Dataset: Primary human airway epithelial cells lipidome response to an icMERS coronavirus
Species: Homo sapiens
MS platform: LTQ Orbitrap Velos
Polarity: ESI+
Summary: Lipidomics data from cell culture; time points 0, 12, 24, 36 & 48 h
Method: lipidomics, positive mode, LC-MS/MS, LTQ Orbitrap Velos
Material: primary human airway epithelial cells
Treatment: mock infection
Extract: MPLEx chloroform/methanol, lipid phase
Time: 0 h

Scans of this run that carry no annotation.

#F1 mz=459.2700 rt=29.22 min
{202.1804/0.06 347.1411/0.11 403.2041/1.00 459.2668/0.19}

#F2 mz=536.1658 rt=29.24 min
{149.0452/0.50 167.0557/0.18 221.0847/0.09 223.0640/0.09 239.0955/0.06 281.0517/0.50 283.2638/0.08 299.0623/1.00 341.0184/0.06 344.9770/0.21 359.0292/0.16 415.0372/0.38}

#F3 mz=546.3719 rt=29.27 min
{414.3499/0.05 442.3455/0.05 458.3966/0.04 459.3071/0.09 461.2249/0.05 470.3910/0.04 483.3887/0.07 486.2401/0.06 487.2857/0.17 488.3076/0.11 503.2643/0.06 511.2592/0.05 528.3312/0.43 529.3718/1.00}

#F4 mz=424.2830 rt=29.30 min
{237.1405/1.00 265.1591/0.14 266.1341/0.34 282.2019/0.09 310.2380/0.05 361.2972/0.05 364.2085/0.09 365.3518/0.06 378.2413/0.16 388.3208/0.06 396.3367/0.15 406.3000/0.77 407.3751/0.32 422.3832/0.27}

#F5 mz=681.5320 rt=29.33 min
{102.1280/0.20 123.0423/0.05 133.0862/0.36 177.1122/0.10 184.0736/0.14 197.0763/0.04 283.2048/0.04 296.8191/0.05 327.2294/0.10 376.2614/0.10 377.2419/0.21 390.2029/0.05 510.3696/0.56 594.4264/1.00}

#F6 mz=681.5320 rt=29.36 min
{594.4503/1.00 663.4273/0.11 664.3812/0.05 673.2010/0.33}

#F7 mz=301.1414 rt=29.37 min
{175.1454/0.14 189.1504/0.09 203.0993/0.09 231.0961/0.13 240.2583/0.26 241.3045/0.07 245.1165/0.13 257.2049/0.07 265.3015/0.07 269.1685/0.13 270.2891/0.22 271.2113/0.11 283.2606/1.00 284.3297/0.32}

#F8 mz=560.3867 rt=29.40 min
{371.2707/0.08 419.3526/0.61 473.3852/0.14 500.4905/0.07 501.4005/0.11 502.3154/0.27 515.3981/0.08 518.4485/0.09 519.3854/0.08 524.3323/0.12 525.3256/0.20 542.4412/1.00 543.4247/0.67 560.3873/0.89}

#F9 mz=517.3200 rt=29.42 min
{295.2487/0.10 321.1930/0.30 323.2431/0.26 377.2827/0.24 391.3214/0.18 413.3973/0.09 441.3347/0.10 457.3295/0.38 459.3170/0.16 461.3293/0.10 473.2376/0.10 481.4990/0.16 499.3973/1.00 500.3178/0.41}

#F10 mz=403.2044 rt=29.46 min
{329.1956/0.10 347.1642/1.00 348.1581/0.05 384.3969/0.15 385.3579/0.31 386.2708/0.08}

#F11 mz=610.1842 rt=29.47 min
{149.0451/0.15 167.0558/0.06 221.0847/0.22 239.0953/0.18 281.0517/0.11 285.0102/0.27 299.0623/0.23 344.9771/0.04 355.0706/1.00 400.9854/0.10 415.0370/0.10 418.9959/0.08}

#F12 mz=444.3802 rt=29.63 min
{177.2191/0.11 180.1228/0.51 322.3690/0.09 324.3477/0.11 356.1907/0.08 357.1864/0.12 359.2395/0.11 370.4135/0.16 381.3398/0.08 384.3951/0.21 386.2981/0.22 409.3086/0.13 426.4199/1.00 427.4609/0.71}

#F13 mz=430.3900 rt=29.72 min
{311.3714/1.00 318.9103/0.06 320.9520/0.12 342.0790/0.07 412.3834/0.06 413.2339/0.05}

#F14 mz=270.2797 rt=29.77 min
{111.1375/0.07 156.1173/0.04 164.1536/0.04 172.0976/0.05 182.1512/0.07 196.1874/0.04 210.1620/0.18 214.2108/0.05 224.0573/0.17 229.0604/0.05 234.2701/0.14 235.2918/0.07 252.2424/1.00 253.2631/0.80}

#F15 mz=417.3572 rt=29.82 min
{97.1052/0.05 130.9903/0.15 149.0096/0.23 167.0281/1.00 307.3665/0.10 343.2862/0.05 358.3316/0.06 359.2950/0.08 361.1743/0.77 363.4008/0.05 381.3005/0.32 398.2934/0.05 399.3014/0.83 400.2087/0.09}

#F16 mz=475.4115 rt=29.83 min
{321.3296/0.11 387.3873/0.10 390.3227/0.08 399.3639/0.10 401.3142/0.10 402.3221/0.19 415.3056/0.16 417.4838/0.46 419.2921/0.43 439.4083/0.18 440.2478/0.08 457.3424/1.00 458.3236/0.62 459.3940/0.09}

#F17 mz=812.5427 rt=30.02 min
{207.9436/0.79 454.2870/0.09 605.6093/0.88 627.6840/0.47 645.5405/0.06 714.7238/0.42 725.5745/1.00 753.6594/0.06 794.5909/0.06}

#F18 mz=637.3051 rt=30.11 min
{147.1172/0.01 184.0735/0.02 337.0243/0.03 363.1740/0.01 393.0866/0.11 449.1494/0.02 469.1180/0.01 525.1813/0.06 535.2321/0.01 581.2428/0.16 637.3059/1.00}

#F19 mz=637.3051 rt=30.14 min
{393.1571/0.08 525.2523/0.07 535.2342/0.05 581.2504/1.00 619.2857/0.10 628.9937/0.08}

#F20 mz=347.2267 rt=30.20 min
{137.1620/0.09 151.1077/0.12 205.1689/0.09 207.2455/0.10 263.2700/0.13 287.2405/0.10 291.1829/0.17 301.2718/0.09 303.1371/0.09 310.3379/0.09 311.2637/0.22 312.3252/0.11 329.2665/1.00 330.2851/0.14}

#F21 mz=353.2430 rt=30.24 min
{109.0562/0.07 122.9993/0.08 151.1856/0.07 179.1777/0.05 191.2344/0.07 209.2271/0.07 233.2825/0.06 293.2756/0.10 297.3080/0.07 307.2792/0.07 309.2561/0.09 317.3831/0.30 335.2949/1.00 336.2199/0.08}

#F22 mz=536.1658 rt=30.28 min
{149.0451/0.51 167.0557/0.19 221.0845/0.09 223.0639/0.10 225.0433/0.04 239.0952/0.07 281.0515/0.48 299.0622/1.00 341.0178/0.06 344.9769/0.23 359.0289/0.15 415.0370/0.38}

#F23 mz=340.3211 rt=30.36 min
{280.1946/0.07 281.2890/0.08 298.3021/1.00 299.0646/0.06 312.3564/0.04 322.2756/0.28 323.2242/0.10}

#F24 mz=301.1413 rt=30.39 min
{137.1337/0.07 140.1306/0.09 205.0523/0.07 206.1457/0.08 213.1431/0.11 217.1552/0.08 231.2496/0.11 240.2680/0.23 255.2359/0.08 259.2338/0.16 273.2945/0.08 283.2913/1.00 284.3030/0.50 291.7289/0.08}

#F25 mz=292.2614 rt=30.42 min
{131.1148/0.12 144.8554/0.07 154.1026/0.08 204.1461/0.09 229.1243/0.09 232.1490/0.14 233.0737/0.14 234.1599/0.14 236.1351/0.12 249.2380/0.07 250.2504/0.14 264.1877/0.10 274.1569/0.85 275.0543/1.00}

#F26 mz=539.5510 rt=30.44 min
{270.2635/1.00 282.1199/0.05 283.1176/0.05 295.1466/0.06 454.2397/0.04 479.3335/0.07 481.3777/0.06 503.2531/0.18 506.1386/0.19 521.3190/0.34 522.2034/0.62 523.1224/0.15}

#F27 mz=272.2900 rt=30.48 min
{209.1725/0.16 254.2857/0.14 255.1852/1.00}

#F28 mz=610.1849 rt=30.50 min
{149.0450/0.16 167.0557/0.06 221.0845/0.23 239.0952/0.17 281.0514/0.11 285.0099/0.28 299.0621/0.23 344.9767/0.05 355.0703/1.00 400.9850/0.10 415.0369/0.10 418.9958/0.09}

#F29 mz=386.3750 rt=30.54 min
{260.2014/0.06 274.0981/0.05 301.2527/0.07 313.1489/0.05 325.3223/0.43 326.2920/0.08 327.2478/0.14 328.3762/0.14 341.1671/0.10 351.3170/0.11 354.4018/0.14 368.3383/1.00 369.2364/0.66 386.3696/0.96}

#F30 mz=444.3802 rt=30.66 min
{180.2134/0.37 223.2130/0.07 264.2329/0.07 325.3748/0.07 347.3777/0.26 367.6902/0.07 384.2836/0.11 386.3662/0.14 387.2340/0.07 388.2861/0.20 409.3256/0.11 426.4083/1.00 427.3641/0.47 429.4416/0.07}

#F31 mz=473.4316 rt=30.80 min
{181.0745/0.09 237.1377/0.09 267.0698/0.08 325.3147/0.10 382.2795/0.09 387.3001/0.08 413.3268/0.29 415.4321/0.11 417.3389/0.35 429.4092/0.08 437.4238/0.15 443.3858/0.10 455.3651/1.00 456.3320/0.40}

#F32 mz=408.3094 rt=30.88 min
{136.0904/0.16 220.2032/0.22 221.1788/0.73 222.1371/0.23 249.1307/0.30 250.2188/0.58 266.1467/0.38 294.1754/0.19 348.2686/1.00 349.3090/0.14 362.3166/0.59 389.3867/0.13 390.3717/0.77 391.3501/0.35}

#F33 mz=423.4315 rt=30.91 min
{123.1380/0.04 140.0912/1.00 349.3881/0.17 350.3555/0.09 363.2893/0.16 365.3171/0.06 387.3810/0.08 405.3539/0.73 406.4250/0.25}

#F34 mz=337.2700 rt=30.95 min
{95.1326/0.07 111.1223/0.07 151.1792/0.06 165.0898/0.05 193.2031/0.07 233.1845/0.05 249.2494/0.08 277.2512/0.08 281.3011/0.08 291.2956/0.06 295.3262/0.05 306.3723/0.10 319.3189/1.00 320.2287/0.14}

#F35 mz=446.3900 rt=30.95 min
{105.0334/0.34 105.0709/0.40 113.0286/0.27 191.9268/0.30 263.7570/0.29 317.3256/0.30 360.0298/1.00}

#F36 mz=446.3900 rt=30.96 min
{226.2356/0.10 320.2106/0.08 342.1321/0.04 361.3406/0.06 369.1070/0.05 383.3325/0.04 386.3942/0.07 387.1060/0.08 388.4501/0.07 411.3317/0.14 427.6942/0.04 428.3831/0.54 429.2609/0.54 430.0998/1.00}

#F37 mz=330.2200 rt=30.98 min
{210.0919/0.05 270.3005/0.05 294.2665/0.04 312.3237/1.00 313.2735/0.25}

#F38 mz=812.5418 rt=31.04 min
{184.0255/0.09 207.9313/0.79 454.3067/0.06 605.6156/0.97 627.5820/0.48 645.6055/0.08 714.6146/0.40 725.5521/1.00 794.5450/0.06}

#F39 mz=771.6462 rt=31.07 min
{184.0736/1.00 185.0775/0.12 439.1823/0.14 455.2178/0.06 487.2190/0.11}

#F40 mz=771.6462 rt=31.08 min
{184.0606/0.25 455.2906/0.43 613.4208/0.17 630.6451/0.59 641.6035/0.18 686.4866/0.26 687.3671/0.15 711.5059/0.29 712.6208/0.28 713.4718/0.27 723.4624/0.19 735.4874/0.34 753.4781/1.00 754.2526/0.35}

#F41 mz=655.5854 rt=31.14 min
{339.2343/0.06 347.2593/0.24 351.2774/0.04 373.3783/0.05 535.4048/0.07 595.4251/0.05 596.7774/0.06 597.6982/0.05 599.3568/0.11 637.5910/0.32 638.3467/1.00 639.4392/0.04}

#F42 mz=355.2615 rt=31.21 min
{103.0809/0.04 223.1211/0.04 225.0925/0.04 267.0955/0.16 269.2474/0.34 281.1878/0.22 295.3242/0.15 299.1343/0.06 309.2817/0.05 319.3399/0.09 320.2703/0.08 336.2943/0.33 337.2634/1.00 338.2759/0.15}

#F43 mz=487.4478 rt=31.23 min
{297.3167/0.13 321.1877/0.16 355.3022/0.11 409.2298/0.10 413.3366/0.15 415.2974/0.10 427.2818/0.28 429.3050/0.22 431.3644/0.23 445.3393/0.21 451.3789/0.21 469.4200/1.00 470.3200/0.64 471.4622/0.14}

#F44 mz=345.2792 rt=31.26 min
{173.1422/0.06 201.0631/1.00 219.1421/0.12 271.2184/0.04 327.2511/0.28 328.2873/0.05}

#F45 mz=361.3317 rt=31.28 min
{89.0602/0.11 101.0589/0.15 119.0363/0.39 137.0658/1.00 225.2590/0.09 269.2674/0.14 287.2250/0.22 313.3344/0.71 325.3579/0.12 343.3139/0.35}

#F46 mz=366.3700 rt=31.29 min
{184.1662/0.27 198.1785/0.39 212.1474/0.44 226.2176/0.61 240.2489/0.75 254.2850/1.00 268.2824/0.84 282.2953/0.81 296.3261/1.00 310.3249/0.77 324.3515/0.19 348.3424/0.47 349.3727/0.19 366.3738/0.61}

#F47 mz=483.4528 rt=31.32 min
{228.1982/0.16 255.1831/0.19 311.1217/0.10 353.3035/0.10 355.3884/0.13 395.3031/0.14 399.3468/0.10 409.2122/0.13 423.2767/0.34 425.4213/0.13 437.5291/0.09 439.3855/0.10 465.3358/1.00 466.3653/0.68}

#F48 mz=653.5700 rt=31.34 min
{339.3735/0.11 447.3194/0.15 533.4578/0.17 565.4722/0.14 566.3729/0.23 579.3837/0.12 591.2977/0.11 593.6215/0.19 594.8525/0.22 595.5585/0.31 607.4472/0.11 609.6277/0.15 635.5182/1.00 636.5329/0.62}

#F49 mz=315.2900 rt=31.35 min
{117.0328/1.00 193.0510/0.18 195.1174/0.12 241.1985/0.06 259.2372/0.08 284.3230/0.13 297.1674/0.40 298.1837/0.04}

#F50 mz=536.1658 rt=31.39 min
{149.0453/0.50 167.0559/0.18 221.0850/0.09 223.0641/0.10 225.0432/0.04 239.0954/0.07 281.0518/0.49 299.0625/1.00 326.9662/0.04 341.0184/0.06 344.9772/0.23 359.0294/0.15 415.0375/0.37}

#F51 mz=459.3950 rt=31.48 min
{328.3895/0.39 329.2147/0.06 339.3362/0.17 371.2421/0.06 385.3255/0.06 399.3991/0.16 401.3690/0.11 403.1985/1.00 413.4443/0.09 415.2614/0.10 423.3946/0.06 441.3190/0.87 442.2549/0.30 443.2200/0.06}

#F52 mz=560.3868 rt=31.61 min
{239.1162/0.10 442.2655/0.10 475.2706/0.16 476.3293/0.10 485.2977/0.10 497.3394/0.11 500.3705/0.18 501.4542/0.17 502.4414/0.25 517.5151/0.11 523.6925/0.12 525.3345/0.26 542.3265/1.00 543.3756/0.95}

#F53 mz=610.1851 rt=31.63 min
{149.0451/0.15 167.0558/0.06 221.0847/0.23 239.0953/0.17 281.0515/0.11 285.0102/0.26 299.0622/0.21 307.1892/0.05 344.9769/0.05 355.0706/1.00 400.9857/0.09 415.0370/0.10 418.9957/0.08}

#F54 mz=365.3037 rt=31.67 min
{111.1479/0.06 123.1337/0.08 249.3056/0.04 267.3195/0.04 277.3354/0.11 281.3173/0.05 297.2611/0.05 305.3194/0.13 307.2840/0.16 309.2781/0.07 319.2809/0.05 337.3815/0.05 347.3480/1.00 348.2598/0.09}

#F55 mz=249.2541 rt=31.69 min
{118.1310/0.24 132.1372/1.00 231.2328/0.13}

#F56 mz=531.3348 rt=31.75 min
{401.1018/0.07 443.3259/0.06 446.2341/0.04 447.2962/0.05 471.4640/0.06 472.5205/0.05 473.4298/0.08 475.2857/1.00 495.4904/0.10 496.2674/0.08 499.4489/0.05 503.4667/0.05 513.3805/0.58 514.3542/0.17}

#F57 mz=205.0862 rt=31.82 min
{101.9490/0.06 109.0991/0.07 123.0663/0.12 135.1635/0.59 145.0513/0.10 149.0576/1.00 161.0467/0.19 163.0566/0.18 164.0430/0.20 175.2186/0.12 176.0843/0.06 177.1993/0.23 200.0922/0.13 203.1232/0.21}

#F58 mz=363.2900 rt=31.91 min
{148.9893/0.20 166.1904/0.06 221.0120/0.06 222.1934/0.46 223.2606/0.28 233.2502/0.06 247.0999/0.87 265.2650/0.18 305.3112/0.14 306.2326/0.50 307.2754/1.00 317.3884/0.06 345.3848/0.77 346.3365/0.08}

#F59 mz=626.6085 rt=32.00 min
{439.2947/0.20 477.4897/0.15 521.0794/0.15 539.3298/0.20 541.3903/0.50 550.1889/0.70 566.4274/0.37 567.3533/0.24 568.4686/0.31 583.4157/0.14 590.5260/0.21 591.5304/0.22 608.4886/1.00 609.5214/0.81}

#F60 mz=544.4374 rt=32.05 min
{383.3335/0.13 429.4930/0.12 430.3542/0.16 457.5573/0.15 459.1087/0.41 463.3914/0.22 484.3510/0.11 485.1746/0.15 486.2615/0.18 500.2835/0.15 501.2042/0.13 509.4079/0.26 526.3989/1.00 527.2849/0.80}

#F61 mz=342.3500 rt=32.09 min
{324.3814/1.00 325.3716/0.09 342.3489/0.13}

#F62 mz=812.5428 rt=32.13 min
{184.0591/0.11 208.0131/0.68 454.3505/0.06 605.6683/0.84 627.6025/0.42 645.7175/0.10 714.6625/0.41 725.6304/1.00 727.5553/0.05 753.6746/0.05 794.6931/0.05}

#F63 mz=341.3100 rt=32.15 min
{249.2832/0.09 267.2488/1.00 285.2814/0.08 305.2833/0.07 323.2932/0.55}

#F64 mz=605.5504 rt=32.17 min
{247.2126/0.04 265.2368/0.18 267.2889/0.06 321.3065/0.04 323.1452/0.02 518.4957/0.02 531.5756/0.05 544.2667/0.03 545.4724/0.04 547.1080/0.02 549.6224/0.02 587.4387/0.13 588.4234/0.08 605.5579/1.00}

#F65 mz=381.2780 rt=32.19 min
{151.0888/0.07 195.1047/0.07 279.2406/0.07 293.1905/0.06 307.2037/0.17 317.3841/0.06 321.2725/0.09 322.2593/0.09 335.2951/0.13 338.4033/0.12 339.3895/0.06 345.3970/0.19 363.2724/1.00 364.2606/0.07}

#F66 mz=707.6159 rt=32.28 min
{184.0518/1.00 185.0284/0.16 365.2189/0.22 366.3137/0.14 587.4491/0.18 609.5587/0.20 622.3152/0.16 631.6285/0.15 647.6624/0.17 648.5726/0.19 649.5502/0.16 689.6102/0.56 690.5923/0.39 691.6083/0.13}

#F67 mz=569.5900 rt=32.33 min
{284.2873/0.50 285.2700/1.00 286.2686/0.59 287.0858/0.04 509.4337/0.08 511.5123/0.05 534.3972/0.04 551.4565/0.24 552.5461/0.15 553.6169/0.06}

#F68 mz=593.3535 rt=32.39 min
{263.1442/0.37 311.1770/0.28 387.2840/0.11 477.3825/0.10 519.4682/0.14 533.1588/0.23 535.4137/0.29 547.4669/0.17 557.4935/0.11 575.3077/1.00 576.2615/0.26 577.2897/0.24 584.3317/0.19 585.1961/0.21}

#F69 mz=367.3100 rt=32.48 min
{123.1187/0.03 191.1301/0.02 227.2847/0.03 241.2832/0.03 255.2639/0.04 279.2358/0.03 283.0933/0.04 297.3144/0.03 299.1744/0.02 307.2646/0.05 308.9651/0.05 339.4031/0.02 349.3201/0.49 367.3133/1.00}

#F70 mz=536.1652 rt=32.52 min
{105.0702/0.04 149.0451/0.48 167.0557/0.18 221.0847/0.09 223.0638/0.09 239.0955/0.07 281.0515/0.51 299.0622/1.00 341.0180/0.07 344.9766/0.22 359.0289/0.16 415.0370/0.39}

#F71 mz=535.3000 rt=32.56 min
{193.0751/0.07 207.1452/0.16 295.2723/0.04 297.2088/0.09 311.2918/0.11 337.2733/0.10 399.2697/0.06 413.2179/0.18 415.2985/1.00 475.5823/0.08 477.4424/0.05 517.4811/0.32 518.4578/0.09 519.2053/0.11}

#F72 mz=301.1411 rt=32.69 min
{175.1145/0.11 191.0745/0.08 203.1484/0.13 227.0994/0.10 240.2633/0.10 241.2173/0.11 245.1021/0.21 255.1892/0.11 271.2037/0.08 273.3262/0.15 283.3095/1.00 284.2484/0.23 286.2423/0.12 287.3095/0.13}

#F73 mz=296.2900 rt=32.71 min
{83.1179/0.25 111.1523/0.51 125.1196/0.16 142.1237/0.12 170.1233/0.56 212.1816/0.73 218.1767/0.16 226.1071/0.83 240.2669/0.78 247.1123/0.12 251.2411/0.17 254.2863/0.25 278.2231/1.00 279.2449/0.45}

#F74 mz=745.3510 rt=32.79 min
{124.9379/0.12 142.9481/0.11 184.0736/1.00 185.0777/0.08 461.2082/0.05 463.2199/0.63}

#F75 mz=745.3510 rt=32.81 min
{184.0085/0.24 463.4186/0.31 589.5859/0.12 604.5966/0.89 605.5118/0.12 632.7004/0.18 647.5444/0.13 651.5929/0.11 660.3010/0.12 685.4885/0.16 687.2266/1.00 727.0807/0.44 727.7942/0.33 728.6492/0.25}

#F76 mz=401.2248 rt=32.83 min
{311.2850/0.18 312.3485/0.07 345.1384/0.58 346.1806/0.05 355.3243/0.05 365.4039/0.15 383.3173/1.00 384.2646/0.10}

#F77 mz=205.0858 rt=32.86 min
{93.0854/0.06 95.1205/0.06 123.0960/0.06 134.0948/0.07 135.1143/0.20 146.9902/0.14 149.0458/1.00 162.2072/0.16 163.2119/0.14 171.0721/0.06 187.1622/0.29 188.1459/0.21 201.0693/0.05 203.0806/0.04}

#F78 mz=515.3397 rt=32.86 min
{403.2042/0.14 441.2567/0.28 459.2668/1.00}

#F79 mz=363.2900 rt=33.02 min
{99.0656/0.36 109.0584/0.07 148.9923/0.20 195.0777/0.09 247.0643/0.82 251.2148/0.08 265.1789/0.21 279.2491/0.09 289.2448/0.09 307.2641/0.09 317.3363/0.10 327.2535/0.12 345.2522/1.00 346.2351/0.37}

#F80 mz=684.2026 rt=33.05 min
{149.0450/0.43 167.0556/0.17 221.0845/0.32 223.0633/0.07 225.0431/0.43 239.0950/0.22 281.0519/0.12 285.0099/0.38 299.0621/0.22 341.0180/0.42 355.0702/0.26 359.0289/1.00 400.9855/0.11 418.9949/0.09}

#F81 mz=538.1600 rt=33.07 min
{149.0450/0.69 151.0416/0.19 167.0557/0.26 281.0514/0.35 283.0488/0.45 299.0620/0.90 300.0627/0.41 301.0592/1.00 322.9151/0.42 346.9737/0.24 361.0263/0.23 417.0351/0.74 419.8527/0.81 478.8660/0.81}

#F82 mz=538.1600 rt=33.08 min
{281.0494/0.07 282.0984/0.04 283.0850/0.11 478.7974/0.06 505.1330/0.38 519.4667/0.05 520.5814/0.25 521.2106/1.00 521.9380/0.05}

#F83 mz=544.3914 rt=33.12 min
{440.5190/0.08 457.3512/0.45 474.0195/0.08 484.4464/0.17 485.4822/0.18 486.3617/0.21 488.2259/0.09 500.4589/0.09 508.3896/0.09 509.3267/0.27 526.3450/0.82 527.3056/0.71 535.9302/0.09 544.3940/1.00}

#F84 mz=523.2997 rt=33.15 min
{117.0360/0.10 193.0985/0.08 221.1017/0.09 309.2000/0.07 325.1945/0.36 401.2615/1.00 505.2478/0.11}

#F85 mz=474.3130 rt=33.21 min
{325.2890/0.06 362.1573/0.08 417.4389/0.04 418.2492/1.00 456.3331/0.11 457.3393/0.55 474.3159/0.10}

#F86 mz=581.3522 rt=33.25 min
{284.3404/0.18 298.3096/1.00 451.1767/0.07 491.5515/0.08 507.5005/0.06 519.3225/0.10 520.4015/0.08 521.4625/0.12 523.4133/0.09 525.3372/0.36 545.4839/0.06 562.6125/0.11 563.4026/0.45 564.4250/0.14}

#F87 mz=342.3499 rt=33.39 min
{83.0910/0.08 95.0992/0.11 111.1411/0.05 137.1273/0.05 267.3087/0.05 268.2176/0.41 282.2240/0.05 286.2648/0.54 296.2654/0.08 297.1844/0.06 298.3470/0.14 300.3150/0.06 324.3034/1.00 325.2364/0.21}

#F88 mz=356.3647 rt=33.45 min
{102.0552/0.21 282.3179/0.04 285.0101/0.07 286.0110/0.14 287.0065/0.09 295.3000/0.51 296.3308/0.05 310.3117/0.05 338.3426/1.00}

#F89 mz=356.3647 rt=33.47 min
{295.3211/0.20 310.3488/0.09 324.3102/0.09 338.3588/1.00 339.2936/0.11}

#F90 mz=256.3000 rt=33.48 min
{112.0372/0.06 141.1192/0.05 169.1300/0.15 182.1628/0.10 196.1750/0.26 200.2460/0.06 210.0390/0.12 212.1236/0.07 213.1915/0.05 215.1729/0.10 220.2597/0.06 224.2115/0.07 238.2555/1.00 239.1862/0.71}

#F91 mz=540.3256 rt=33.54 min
{201.1394/0.10 283.1609/0.05 327.2744/0.12 455.3569/0.09 480.3735/0.09 482.5838/0.06 504.6729/0.07 505.3996/0.10 507.1394/0.22 522.3081/0.32 523.2778/1.00 524.2839/0.05}
